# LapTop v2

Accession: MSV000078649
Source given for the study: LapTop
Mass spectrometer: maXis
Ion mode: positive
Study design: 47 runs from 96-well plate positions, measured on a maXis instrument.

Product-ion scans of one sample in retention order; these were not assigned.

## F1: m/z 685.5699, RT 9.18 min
[401.2286,100%]
[402.2317,31%]
[403.2372,15%]
[399.2161,8%]
[431.2796,6%]
[121.1018,5%]
[129.9865,5%]
[95.0868,4%]
[195.1008,4%]
[324.8847,4%]
[375.2178,4%]
[683.5007,4%]
[171.1272,4%]
[377.2293,3%]
[625.9372,3%]
[170.9530,3%]
[343.2207,3%]
[226.9467,3%]
[265.1426,3%]
[105.0720,3%]
[333.1481,3%]
[359.2692,3%]
[470.3752,3%]
[664.1098,3%]
[149.0603,3%]
[191.0200,3%]
[263.1163,3%]
[622.4644,3%]
[664.4930,3%]
[181.0800,3%]
[228.9545,3%]
[280.1699,3%]
[235.1368,3%]
[350.0383,3%]
[462.9822,3%]
[135.1188,3%]

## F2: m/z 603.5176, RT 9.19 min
[347.2193,100%]
[348.2202,18%]
[319.1914,18%]
[129.9847,16%]
[601.4689,12%]
[265.9662,11%]
[301.1760,9%]
[345.2430,9%]
[349.2240,8%]
[281.1360,8%]
[107.0813,7%]
[129.1124,7%]
[137.1349,7%]
[207.0439,7%]
[337.1124,7%]
[601.5577,7%]
[289.1679,7%]
[434.8828,7%]
[365.1503,7%]
[441.3300,6%]
[473.3254,6%]
[93.0693,6%]
[228.9455,6%]
[319.2374,6%]
[231.1049,6%]
[197.9778,6%]
[317.1661,6%]
[363.2187,6%]
[537.3002,6%]
[266.0111,6%]
[273.1481,6%]
[346.2466,6%]
[421.1548,6%]
[565.3927,6%]
[601.4145,6%]
[103.0114,5%]

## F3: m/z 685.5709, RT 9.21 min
[401.2282,100%]
[402.2314,50%]
[403.2359,10%]
[377.2308,8%]
[399.2085,6%]
[683.9762,5%]
[683.4795,5%]
[129.9927,5%]
[376.2271,4%]
[369.1980,4%]
[401.3311,4%]
[201.1386,4%]
[317.7886,4%]
[430.2438,4%]
[373.2438,4%]
[683.5284,4%]
[427.2525,4%]
[379.9197,4%]
[396.4483,4%]
[290.2654,3%]
[417.2638,3%]
[429.2772,3%]
[546.3602,3%]
[385.2454,3%]
[209.1069,3%]
[224.1305,3%]
[682.9468,3%]
[357.2453,3%]
[397.8591,3%]
[482.3988,3%]
[568.3203,3%]
[125.0576,3%]
[387.2219,3%]
[393.9026,3%]
[371.2526,3%]

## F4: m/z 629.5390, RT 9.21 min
[317.1723,100%]
[347.2198,31%]
[627.4551,21%]
[318.1761,18%]
[315.1496,16%]
[625.4998,15%]
[345.2490,15%]
[226.9572,14%]
[348.2174,13%]
[334.2061,11%]
[109.0683,11%]
[185.0165,11%]
[331.1377,11%]
[516.3484,10%]
[191.1085,10%]
[310.8299,10%]
[318.1325,10%]
[583.3848,10%]
[231.9164,10%]
[99.8555,10%]
[545.3195,10%]
[158.9585,10%]
[347.1805,10%]
[385.7871,10%]
[454.3045,10%]
[496.8484,10%]
[346.8841,9%]
[133.1042,9%]
[184.9006,9%]
[315.1884,9%]
[373.2515,9%]
[553.7662,9%]
[274.1456,9%]
[345.2075,9%]
[265.1369,9%]
[365.2768,9%]

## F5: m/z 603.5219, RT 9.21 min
[347.2187,100%]
[348.2242,57%]
[319.1864,40%]
[129.9888,31%]
[317.1760,23%]
[158.9646,20%]
[365.1328,19%]
[197.9756,19%]
[226.9503,18%]
[265.9606,18%]
[601.4495,18%]
[349.2237,15%]
[134.1063,14%]
[197.1147,13%]
[202.7607,12%]
[380.8699,12%]
[252.3180,11%]
[258.1284,11%]
[291.1503,11%]
[331.1992,11%]
[319.1264,11%]
[120.0846,11%]
[279.3126,10%]
[302.1819,10%]
[291.1910,10%]
[344.6987,10%]
[347.0396,10%]
[301.1769,9%]
[401.2218,9%]
[185.1275,9%]
[320.2001,9%]
[133.1042,9%]
[287.2984,9%]
[327.2376,9%]
[301.2321,8%]
[319.2259,8%]

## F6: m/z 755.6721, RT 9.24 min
[711.3775,100%]
[503.2898,57%]
[226.9484,49%]
[729.0260,46%]
[265.1082,45%]
[502.3321,43%]
[753.5439,43%]
[499.3636,42%]
[159.0324,40%]
[752.5604,38%]
[282.9708,38%]
[706.4913,38%]
[475.3242,36%]
[319.1519,35%]
[266.1421,34%]
[285.0082,34%]
[329.2016,34%]
[375.2218,34%]
[500.3438,34%]
[712.3777,33%]
[719.3882,33%]
[467.3333,32%]
[129.9854,31%]
[657.5278,31%]
[233.1115,31%]
[331.1854,31%]
[344.1827,31%]
[470.2922,31%]
[660.9691,31%]
[669.4778,31%]
[673.4300,31%]
[718.4871,31%]
[313.2151,30%]
[359.2219,30%]
[495.8393,29%]

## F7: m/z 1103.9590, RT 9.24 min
[226.9539,100%]
[158.9624,75%]
[362.9254,69%]
[430.9116,62%]
[351.0266,57%]
[401.9492,51%]
[1101.7997,40%]
[294.9430,39%]
[437.1812,38%]
[829.0975,38%]
[235.0038,38%]
[474.9644,37%]
[353.0574,36%]
[1099.8483,36%]
[90.9791,34%]
[226.9231,34%]
[167.0580,34%]
[847.6083,34%]
[128.8962,32%]
[1032.5892,32%]
[265.9839,32%]
[631.9146,32%]
[922.6437,32%]
[295.1479,31%]
[352.1899,31%]
[833.4778,31%]
[156.9827,30%]
[168.0928,30%]
[174.1090,30%]
[259.9211,30%]
[381.2044,30%]
[461.1976,30%]
[674.4521,30%]
[345.2016,29%]
[743.5569,29%]
[243.9397,29%]

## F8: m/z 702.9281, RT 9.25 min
[226.9522,100%]
[417.2667,30%]
[158.9647,29%]
[347.2198,22%]
[365.1343,19%]
[447.2769,18%]
[700.4716,18%]
[348.2119,17%]
[345.2027,16%]
[231.9774,15%]
[233.1587,14%]
[415.2454,14%]
[633.5106,14%]
[120.9930,14%]
[197.9776,13%]
[168.1186,13%]
[598.3896,13%]
[693.5330,13%]
[524.8201,12%]
[623.1076,12%]
[635.4486,12%]
[182.0938,12%]
[699.9998,12%]
[189.9697,11%]
[420.2358,11%]
[203.1095,11%]
[265.9581,11%]
[450.3932,11%]
[549.5265,11%]
[700.5111,11%]

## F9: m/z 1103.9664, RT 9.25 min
[226.9545,100%]
[430.9109,35%]
[265.9618,30%]
[362.9238,29%]
[129.9878,27%]
[331.1378,26%]
[1007.7035,26%]
[819.5504,25%]
[158.9702,24%]
[333.1964,24%]
[523.2488,23%]
[237.9728,22%]
[197.9742,21%]
[369.1943,21%]
[537.1637,21%]
[564.9171,21%]
[730.0670,21%]
[1031.8083,21%]
[1046.7965,21%]
[107.0796,20%]
[417.3818,20%]
[605.8865,20%]
[182.9290,20%]
[517.2166,20%]
[491.1864,19%]
[565.7729,19%]
[613.3860,19%]
[717.6282,19%]
[301.2184,19%]
[334.1772,19%]
[1030.6653,19%]
[320.1327,19%]
[423.1296,19%]
[445.2293,19%]
[520.3780,19%]
[729.4600,19%]

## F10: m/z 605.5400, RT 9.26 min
[319.1888,100%]
[603.4531,99%]
[347.2162,45%]
[226.9513,38%]
[401.9382,35%]
[602.4286,27%]
[158.9641,21%]
[265.9662,21%]
[365.1332,19%]
[320.1972,16%]
[197.9903,14%]
[305.1761,14%]
[261.1050,13%]
[601.9243,13%]
[333.9602,12%]
[267.0281,12%]
[266.9557,12%]
[151.1111,12%]
[129.9884,11%]
[291.1233,11%]
[247.8872,11%]
[291.1594,11%]
[313.2710,11%]
[287.1102,11%]
[317.2218,11%]
[473.1843,11%]
[589.8146,11%]
[237.1085,10%]
[461.3080,10%]
[583.3610,10%]
[265.1500,10%]
[297.1563,10%]
[317.1758,10%]
[345.2307,10%]
[348.2250,10%]
[602.7405,10%]

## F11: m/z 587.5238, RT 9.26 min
[261.1459,100%]
[303.1950,84%]
[181.9487,77%]
[213.1086,64%]
[585.4457,64%]
[555.8555,62%]
[273.1655,61%]
[517.3477,60%]
[262.1443,59%]
[558.7524,59%]
[205.0978,58%]
[330.2085,56%]
[318.9916,55%]
[175.9477,54%]
[475.3148,54%]
[545.3661,54%]
[301.1770,52%]
[107.9663,51%]
[129.9832,51%]
[313.0106,51%]
[389.2438,51%]
[584.4902,51%]
[289.1926,49%]
[311.3206,49%]
[166.0979,48%]
[487.8344,48%]

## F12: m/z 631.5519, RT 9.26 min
[226.9533,100%]
[347.2195,80%]
[317.1754,69%]
[629.4719,56%]
[158.9626,40%]
[362.9157,35%]
[563.4601,31%]
[430.9173,28%]
[589.7451,27%]
[629.3848,20%]
[628.4565,19%]
[628.5023,18%]
[337.0989,16%]
[628.7678,16%]
[265.1435,15%]
[629.5696,14%]
[187.2113,14%]
[317.9199,14%]
[318.1779,14%]
[88.8988,14%]
[601.4377,14%]
[289.1723,13%]
[595.0948,13%]
[172.1934,13%]
[316.1566,13%]
[499.9118,13%]
[628.1501,13%]
[129.9888,13%]
[442.8409,13%]
[105.9631,12%]
[233.1568,12%]
[262.1536,12%]
[278.7314,12%]
[541.1299,12%]
[159.9639,12%]
[458.8814,12%]
